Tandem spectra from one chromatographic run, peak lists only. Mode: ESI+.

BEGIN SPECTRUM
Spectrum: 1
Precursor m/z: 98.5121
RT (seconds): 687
ProductMz    intensity
-------------------------
87.0046      999
96.0103      721
96.1162      69
97.0084      48
93.9560      46
END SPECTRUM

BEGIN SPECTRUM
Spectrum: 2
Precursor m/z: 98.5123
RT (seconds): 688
ProductMz    intensity
-------------------------
96.0094      999
87.0053      939
97.0087      300
90.9473      161
88.0051      139
92.9988      107
96.9274      78
END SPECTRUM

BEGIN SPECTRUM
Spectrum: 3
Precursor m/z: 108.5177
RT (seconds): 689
ProductMz    intensity
-------------------------
96.0090      999
87.0051      783
105.0145     241
95.0145      118
107.0078     49
END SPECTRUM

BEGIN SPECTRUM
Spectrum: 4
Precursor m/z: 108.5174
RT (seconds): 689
ProductMz    intensity
-------------------------
96.0096      999
87.0032      545
86.0070      118
77.9979      77
99.0135      66
105.0148     44
106.0059     43
87.9469      42
END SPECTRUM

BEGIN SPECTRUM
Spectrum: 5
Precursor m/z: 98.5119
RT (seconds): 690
ProductMz    intensity
-------------------------
96.0093      999
87.0034      954
97.0098      360
88.0037      122
78.9993      75
94.0270      65
77.9977      62
90.9472      50
END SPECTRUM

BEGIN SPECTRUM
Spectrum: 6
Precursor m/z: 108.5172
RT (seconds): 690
ProductMz    intensity
-------------------------
87.0045      999
96.0095      514
86.0052      142
95.0119      90
105.0148     89
104.0152     84
END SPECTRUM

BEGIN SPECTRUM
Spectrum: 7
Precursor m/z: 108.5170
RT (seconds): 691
ProductMz    intensity
-------------------------
87.0037      999
96.0087      967
105.0131     144
98.0141      127
86.0057      91
97.0095      74
77.0022      60
86.9480      56
96.1298      52
100.0977     48
94.0137      45
104.0164     45
106.0099     45
99.0060      43
91.9601      42
END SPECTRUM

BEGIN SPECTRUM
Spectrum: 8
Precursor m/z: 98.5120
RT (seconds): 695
ProductMz    intensity
-------------------------
96.0085      999
87.0043      864
97.0098      167
88.0038      109
90.9454      72
77.9904      63
END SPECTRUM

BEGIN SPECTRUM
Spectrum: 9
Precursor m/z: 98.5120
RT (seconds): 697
ProductMz    intensity
-------------------------
87.0046      999
96.0106      636
77.9980      83
91.0171      58
90.0041      50
END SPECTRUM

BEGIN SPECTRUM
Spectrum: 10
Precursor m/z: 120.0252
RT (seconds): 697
ProductMz    intensity
-------------------------
105.0705     999
97.0082      181
109.0264     138
114.0775     124
117.9421     99
91.9617      78
106.9335     78
88.9522      67
END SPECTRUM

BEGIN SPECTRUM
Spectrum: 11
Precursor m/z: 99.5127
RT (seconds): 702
ProductMz    intensity
-------------------------
97.0100      999
87.0033      231
96.0097      142
98.0114      123
END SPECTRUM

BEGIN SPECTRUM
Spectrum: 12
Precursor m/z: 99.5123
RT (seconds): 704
ProductMz    intensity
-------------------------
97.0092      999
98.0071      468
88.0072      170
89.0030      170
96.0108      166
88.0263      132
97.0415      89
87.0038      55
97.0736      47
END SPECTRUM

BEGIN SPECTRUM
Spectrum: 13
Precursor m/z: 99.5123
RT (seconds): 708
ProductMz    intensity
-------------------------
97.0094      999
88.0013      235
98.0079      185
96.0074      158
END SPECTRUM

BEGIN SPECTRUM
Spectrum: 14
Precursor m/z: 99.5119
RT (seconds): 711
ProductMz    intensity
-------------------------
97.0086      999
77.9957      102
88.0053      99
96.0089      96
87.0045      87
93.9966      84
END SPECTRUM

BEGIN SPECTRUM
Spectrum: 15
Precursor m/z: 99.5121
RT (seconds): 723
ProductMz    intensity
-------------------------
97.0084      999
88.0046      301
98.0083      137
87.0042      78
97.0391      73
78.9991      66
88.9960      62
74.9367      54
END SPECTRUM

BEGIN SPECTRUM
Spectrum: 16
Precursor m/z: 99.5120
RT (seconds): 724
ProductMz    intensity
-------------------------
97.0096      999
98.0071      246
88.0040      235
89.0042      85
74.9395      74
END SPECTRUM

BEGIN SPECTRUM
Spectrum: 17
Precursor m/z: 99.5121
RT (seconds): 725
ProductMz    intensity
-------------------------
97.0090      999
88.0044      273
78.9993      94
98.0069      66
77.9921      42
END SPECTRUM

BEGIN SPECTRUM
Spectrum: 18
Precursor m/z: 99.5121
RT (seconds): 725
ProductMz    intensity
-------------------------
97.0096      999
88.0041      147
98.0081      56
89.0025      50
78.9999      46
END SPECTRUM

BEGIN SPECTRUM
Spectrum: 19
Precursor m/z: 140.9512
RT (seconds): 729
ProductMz    intensity
-------------------------
140.9518     999
118.9660     295
102.9637     171
117.9567     107
134.9848     90
108.9586     77
119.0193     77
123.0916     73
116.9719     64
132.9665     64
END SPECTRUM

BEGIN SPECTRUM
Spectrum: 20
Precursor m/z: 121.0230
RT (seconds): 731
ProductMz    intensity
-------------------------
105.0687     999
97.0069      299
75.9509      75
114.9799     70
98.0174      67
75.0240      64
106.0670     64
114.9482     46
END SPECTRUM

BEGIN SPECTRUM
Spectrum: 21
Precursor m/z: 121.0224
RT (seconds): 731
ProductMz    intensity
-------------------------
105.0691     999
116.9764     109
79.0517      74
112.9669     63
END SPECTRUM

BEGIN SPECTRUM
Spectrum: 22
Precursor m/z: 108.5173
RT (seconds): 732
ProductMz    intensity
-------------------------
96.0096      999
97.0106      360
87.0030      322
106.0093     279
85.0060      154
98.0126      139
95.0098      120
END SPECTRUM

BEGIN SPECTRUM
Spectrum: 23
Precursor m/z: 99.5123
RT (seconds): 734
ProductMz    intensity
-------------------------
97.0094      999
88.0059      400
96.0091      262
89.0034      151
98.0079      142
75.9239      133
74.9345      124
END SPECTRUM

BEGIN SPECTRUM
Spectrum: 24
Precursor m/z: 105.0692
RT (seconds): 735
ProductMz    intensity
-------------------------
105.0686     999
103.0547     128
END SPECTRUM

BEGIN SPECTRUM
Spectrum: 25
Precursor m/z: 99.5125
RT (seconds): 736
ProductMz    intensity
-------------------------
97.0088      999
96.0066      692
87.0050      645
88.0052      315
97.0287      283
98.0112      260
88.0225      244
76.9302      173
89.0069      134
END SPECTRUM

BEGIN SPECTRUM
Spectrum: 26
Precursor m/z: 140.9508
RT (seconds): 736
ProductMz    intensity
-------------------------
140.9500     999
128.9635     90
133.9750     79
82.0250      76
124.9553     76
83.9281      68
120.9565     62
131.9474     60
95.0834      57
127.9637     57
96.0341      52
101.9485     49
102.9442     49
118.9356     49
85.9420      46
95.0481      43
118.9684     38
END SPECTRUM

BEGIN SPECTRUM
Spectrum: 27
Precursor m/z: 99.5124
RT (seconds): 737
ProductMz    intensity
-------------------------
97.0087      999
87.0008      279
96.0074      245
88.0041      94
89.9613      90
88.0250      83
END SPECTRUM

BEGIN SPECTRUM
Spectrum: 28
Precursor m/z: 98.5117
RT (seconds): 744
ProductMz    intensity
-------------------------
96.0093      999
87.0037      567
97.0099      353
88.0270      121
96.1029      114
87.0395      100
88.0047      100
90.9450      96
END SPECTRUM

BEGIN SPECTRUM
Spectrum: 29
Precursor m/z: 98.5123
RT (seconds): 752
ProductMz    intensity
-------------------------
87.0043      999
96.0096      810
97.0086      107
88.0066      103
88.0202      60
77.9991      58
95.0255      42
END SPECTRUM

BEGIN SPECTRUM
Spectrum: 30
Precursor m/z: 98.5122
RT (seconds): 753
ProductMz    intensity
-------------------------
96.0091      999
87.0048      794
86.0073      114
95.0120      89
88.0091      50
97.0105      46
END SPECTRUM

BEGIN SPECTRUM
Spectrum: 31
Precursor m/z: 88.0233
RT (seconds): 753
ProductMz    intensity
-------------------------
87.0049      999
87.1470      67
END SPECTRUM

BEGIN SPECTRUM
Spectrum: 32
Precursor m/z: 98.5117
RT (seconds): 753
ProductMz    intensity
-------------------------
87.0037      999
96.0089      860
90.9502      57
97.0097      56
79.0202      45
END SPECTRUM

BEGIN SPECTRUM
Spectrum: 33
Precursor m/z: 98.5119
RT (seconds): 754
ProductMz    intensity
-------------------------
87.0037      999
96.0084      744
97.0100      91
95.0115      44
END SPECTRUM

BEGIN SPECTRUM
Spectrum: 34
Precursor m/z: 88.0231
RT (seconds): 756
ProductMz    intensity
-------------------------
86.5057      999
86.0087      848
76.5142      606
END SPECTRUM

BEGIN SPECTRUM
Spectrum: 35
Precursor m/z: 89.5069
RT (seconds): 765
ProductMz    intensity
-------------------------
87.0045      999
77.9988      90
86.0079      50
END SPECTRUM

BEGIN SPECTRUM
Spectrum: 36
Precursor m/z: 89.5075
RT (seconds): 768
ProductMz    intensity
-------------------------
87.0039      999
86.0057      56
77.9980      42
END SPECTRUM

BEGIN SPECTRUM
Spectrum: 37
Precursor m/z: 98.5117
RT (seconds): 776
ProductMz    intensity
-------------------------
87.0045      999
96.0086      502
86.0098      71
87.0651      63
95.0033      57
90.9445      45
END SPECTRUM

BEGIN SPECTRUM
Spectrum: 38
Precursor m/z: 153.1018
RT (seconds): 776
ProductMz    intensity
-------------------------
153.0997     999
131.9722     415
113.9634     247
139.0162     147
88.9539      140
123.0906     125
150.0180     118
111.9595     115
130.0455     115
138.0327     107
136.0809     100
147.9620     100
126.0453     97
135.0928     97
134.9267     93
107.0476     86
150.9799     86
124.1000     82
116.9612     79
133.9277     79
128.9881     72
148.9771     57
140.0063     54
END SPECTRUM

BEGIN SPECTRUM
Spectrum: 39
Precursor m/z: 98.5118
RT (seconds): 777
ProductMz    intensity
-------------------------
87.0038      999
96.0087      682
90.9474      73
97.0093      59
95.0111      43
END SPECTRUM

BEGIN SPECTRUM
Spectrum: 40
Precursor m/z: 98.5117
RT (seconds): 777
ProductMz    intensity
-------------------------
96.0092      999
87.0037      690
89.9633      47
END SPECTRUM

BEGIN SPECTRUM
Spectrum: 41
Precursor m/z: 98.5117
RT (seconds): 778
ProductMz    intensity
-------------------------
96.0103      999
87.0043      740
90.9463      183
90.0096      41
END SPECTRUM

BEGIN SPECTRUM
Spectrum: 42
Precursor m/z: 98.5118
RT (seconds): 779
ProductMz    intensity
-------------------------
96.0093      999
87.0039      772
97.0081      91
96.1220      60
95.0130      50
END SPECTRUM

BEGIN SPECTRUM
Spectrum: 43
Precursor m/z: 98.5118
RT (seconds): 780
ProductMz    intensity
-------------------------
87.0041      999
96.0099      500
77.9983      93
88.0250      51
90.9454      44
89.9411      42
END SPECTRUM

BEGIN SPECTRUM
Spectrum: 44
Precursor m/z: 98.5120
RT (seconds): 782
ProductMz    intensity
-------------------------
87.0036      999
96.0082      852
77.9989      100
88.0052      82
95.0105      71
END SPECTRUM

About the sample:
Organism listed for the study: Escherichia coli
MS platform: maXis 4G
Preparation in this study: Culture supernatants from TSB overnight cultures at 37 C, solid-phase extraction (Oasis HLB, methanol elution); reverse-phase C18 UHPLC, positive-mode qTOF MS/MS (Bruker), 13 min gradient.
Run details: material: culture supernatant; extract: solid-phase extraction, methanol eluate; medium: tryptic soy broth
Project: AMG Bloom Attack
Tags: bacteria, cultures, bloom
